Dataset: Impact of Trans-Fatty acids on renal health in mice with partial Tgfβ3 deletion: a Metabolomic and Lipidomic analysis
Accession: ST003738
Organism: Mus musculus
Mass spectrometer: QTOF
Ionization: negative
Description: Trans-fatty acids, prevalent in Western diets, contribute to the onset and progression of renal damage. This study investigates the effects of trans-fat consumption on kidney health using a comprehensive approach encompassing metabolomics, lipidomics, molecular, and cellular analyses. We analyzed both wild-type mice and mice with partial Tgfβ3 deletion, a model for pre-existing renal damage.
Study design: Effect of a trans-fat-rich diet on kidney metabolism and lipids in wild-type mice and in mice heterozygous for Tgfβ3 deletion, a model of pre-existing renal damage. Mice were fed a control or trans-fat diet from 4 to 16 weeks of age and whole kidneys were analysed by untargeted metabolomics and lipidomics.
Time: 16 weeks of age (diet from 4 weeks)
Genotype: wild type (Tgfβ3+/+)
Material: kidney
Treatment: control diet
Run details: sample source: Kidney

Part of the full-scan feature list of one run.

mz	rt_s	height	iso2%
420.847	22	9.9e2	-
239.905	24	1.5e3	-
255.945	26	1.0e3	-
132.906	36	1.1e3	-
164.927	36	1.1e3	-
263.866	37	3.7e3	-
262.860	37	3.4e3	-
174.878	37	3.2e3	-
335.862	37	3.2e3	-
90.905	37	3.0e3	-
288.936	37	2.6e3	-
272.959	37	2.5e3	-
306.908	37	1.8e3	-
150.915	37	1.6e3	-
176.951	37	1.6e3	-
275.906	37	1.5e3	-
278.907	37	1.2e3	-
234.914	37	1.0e3	-
159.981	38	3.4e3	-
100.953	38	3.0e3	-
144.944	38	2.6e3	-
188.934	38	2.0e3	-
215.866	38	1.7e3	-
521.773	38	1.6e3	-
305.860	38	1.6e3	-
369.013	38	1.6e3	-
189.932	39	3.6e3	-
226.966	39	3.1e3	-
104.929	39	2.6e3	-
260.917	39	1.5e3	-
117.936	39	1.5e3	-
181.977	40	1.2e3	-
145.098	41	2.9e3	-
309.097	42	2.9e3	-
394.055	42	2.2e3	-
187.109	42	1.0e3	-
99.009	43	3.8e3	-
204.004	43	3.7e3	-
309.016	43	3.6e3	-
95.934	43	3.6e3	-
101.024	43	3.4e3	-
175.025	43	3.4e3	-
59.014	43	3.3e3	-
283.081	43	2.9e3	-
71.014	43	2.7e3	-
173.009	43	2.5e3	-
129.020	43	2.4e3	-
117.019	43	2.4e3	-
116.036	43	2.1e3	-
85.030	43	1.9e3	-
189.988	43	1.7e3	-
190.944	43	1.6e3	-
189.972	43	1.5e3	-
341.110	43	1.4e3	-
230.115	43	1.3e3	-
250.994	44	3.6e3	-
281.036	44	3.6e3	-
485.087	44	3.6e3	-
418.027	44	3.4e3	-
507.069	44	3.1e3	-
466.124	44	3.1e3	-
152.033	44	3.0e3	-
379.086	44	2.9e3	-
94.981	44	2.9e3	-
484.041	44	2.8e3	-
336.061	44	2.3e3	-
79.957	44	2.2e3	-
392.089	44	2.1e3	-
140.034	44	2.1e3	-
377.018	44	1.9e3	-
126.905	44	1.9e3	-
523.042	44	1.8e3	-
324.094	44	1.7e3	-
96.922	44	1.5e3	-
208.985	44	1.5e3	-
528.107	45	3.7e3	-
436.008	45	3.5e3	-
403.150	45	2.9e3	-
147.030	45	2.4e3	-
177.041	45	2.4e3	-
439.069	45	2.4e3	-
544.082	45	2.3e3	-
253.050	45	2.3e3	-
455.044	45	2.0e3	-
560.151	45	2.0e3	-
205.840	45	2.0e3	-
638.214	45	1.9e3	-
471.152	45	1.9e3	-
279.090	45	1.9e3	-
450.140	45	1.9e3	-
338.109	45	1.8e3	-
524.178	45	1.7e3	-
332.995	45	1.5e3	-
397.904	45	1.5e3	-
249.880	45	1.4e3	-
424.123	45	1.3e3	-
139.007	45	1.2e3	-
216.055	45	1.2e3	-
457.041	45	1.2e3	-
395.004	45	1.2e3	-
375.132	45	1.0e3	-
242.982	46	3.2e3	-
247.064	46	3.1e3	-
347.993	46	2.9e3	-
277.074	46	2.8e3	-
181.839	46	2.1e3	-
148.008	46	2.0e3	-
185.994	46	2.0e3	-
617.174	46	2.0e3	-
376.068	46	1.8e3	-
385.138	46	1.8e3	-
253.074	46	1.6e3	-
551.173	46	1.5e3	-
594.148	46	1.5e3	-
399.902	46	1.5e3	-
167.038	46	1.3e3	-
349.149	46	1.2e3	-
655.156	46	1.2e3	-
233.048	46	1.1e3	-
244.979	46	1.1e3	-
376.138	46	1.1e3	-
497.025	46	1.0e3	-
288.877	47	3.6e3	-
146.983	47	3.6e3	-
149.899	47	3.5e3	-
311.884	47	3.4e3	-
549.175	47	3.2e3	-
202.878	47	3.0e3	-
215.889	47	2.9e3	-
237.080	47	2.7e3	-
170.870	47	2.5e3	-
275.909	47	2.5e3	-
274.917	47	2.4e3	-
144.872	47	2.2e3	-
168.872	47	2.2e3	-
345.864	47	2.2e3	-
142.876	47	2.2e3	-
347.861	47	2.1e3	-
362.938	47	1.7e3	-
292.873	47	1.7e3	-
183.880	47	1.6e3	-
344.112	47	1.3e3	-
241.109	47	1.2e3	-
148.981	47	1.1e3	-
235.858	48	3.6e3	-
187.098	48	3.5e3	-
660.168	48	3.2e3	-
128.877	48	3.2e3	-
91.912	48	3.1e3	-
363.926	48	3.1e3	-
367.927	48	3.1e3	-
148.909	48	2.7e3	-
269.957	48	2.6e3	-
114.025	48	2.6e3	-
365.923	48	2.4e3	-
289.906	48	2.3e3	-
144.045	48	2.2e3	-
369.923	48	2.1e3	-
118.900	48	1.9e3	-
291.902	48	1.9e3	-
207.069	48	1.8e3	-
156.894	48	1.7e3	-
173.082	48	1.6e3	-
364.929	48	1.5e3	-
158.082	48	1.4e3	-
193.857	48	1.3e3	-
297.038	48	1.3e3	-
236.021	48	1.3e3	-
171.946	48	1.3e3	-
150.906	48	1.2e3	-
570.173	48	1.2e3	-
361.931	48	1.1e3	-
203.036	48	9.9e2	-
180.918	49	3.0e3	-
172.099	49	2.3e3	-
1010.027	49	1.8e3	-
201.114	49	1.7e3	-
171.103	49	1.7e3	-
225.019	49	1.6e3	-
93.909	49	1.6e3	-
297.151	49	1.6e3	-
106.900	49	1.5e3	-
341.024	49	1.4e3	-
125.097	49	1.3e3	-
437.946	49	1.2e3	-
129.056	49	1.1e3	-
228.988	49	1.1e3	-
277.122	50	3.2e3	-
382.002	50	2.8e3	-
132.868	50	2.7e3	-
157.012	50	2.5e3	-
144.960	50	2.3e3	-
201.038	50	1.9e3	-
559.203	50	1.6e3	-
68.996	50	1.5e3	-
244.027	50	1.5e3	-
313.119	50	1.4e3	-
372.963	50	1.2e3	-
386.062	50	1.1e3	-
277.973	50	1.1e3	-
